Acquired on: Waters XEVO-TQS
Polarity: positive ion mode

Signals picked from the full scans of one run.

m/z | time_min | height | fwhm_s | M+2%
112.831 | 5.43 | 3.9e7 | 10 | -
112.768 | 5.43 | 3.8e7 | 10 | -
113.335 | 5.43 | 3.8e7 | 10 | -
200.702 | 5.43 | 3.7e7 | 10 | -
112.705 | 5.43 | 3.2e7 | 10 | -
112.642 | 5.43 | 3.1e7 | 10 | -
113.398 | 5.43 | 2.5e7 | 10 | -
201.458 | 5.43 | 2.5e7 | 10 | -
94.991 | 5.43 | 2.4e7 | 10 | -
95.180 | 5.43 | 2.2e7 | 22 | -
95.244 | 5.43 | 2.1e7 | 10 | -
94.865 | 5.43 | 2.1e7 | 24 | -
94.928 | 5.43 | 2.1e7 | 24 | -
95.054 | 5.43 | 2.1e7 | 10 | -
94.802 | 5.43 | 2.0e7 | 8 | -
95.307 | 5.43 | 2.0e7 | 8 | -
112.579 | 5.43 | 2.0e7 | 10 | -
94.739 | 5.43 | 1.8e7 | 22 | -
94.613 | 5.43 | 1.6e7 | 20 | -
94.550 | 5.43 | 1.1e7 | 8 | -
95.433 | 5.43 | 9.4e6 | 20 | -
110.877 | 5.43 | 7.5e6 | 14 | -
240.475 | 5.43 | 6.9e6 | 42 | -
240.160 | 5.43 | 5.5e6 | 54 | -
82.699 | 5.43 | 5.5e6 | 12 | -
239.845 | 5.43 | 5.3e6 | 32 | -
239.908 | 5.43 | 5.0e6 | 14 | -
327.076 | 5.43 | 4.4e6 | 26 | -
215.073 | 5.47 | 4.2e7 | 14 | -
215.136 | 5.47 | 4.1e7 | 14 | -
215.010 | 5.47 | 4.1e7 | 14 | -
214.947 | 5.47 | 4.1e7 | 14 | -
215.325 | 5.47 | 4.1e7 | 14 | -
215.262 | 5.47 | 4.0e7 | 14 | -
214.884 | 5.47 | 3.9e7 | 14 | -
214.821 | 5.47 | 3.3e7 | 14 | -
214.695 | 5.47 | 2.9e7 | 14 | -
214.632 | 5.47 | 2.8e7 | 14 | -
215.452 | 5.47 | 2.2e7 | 14 | -
113.462 | 5.47 | 1.8e7 | 8 | -
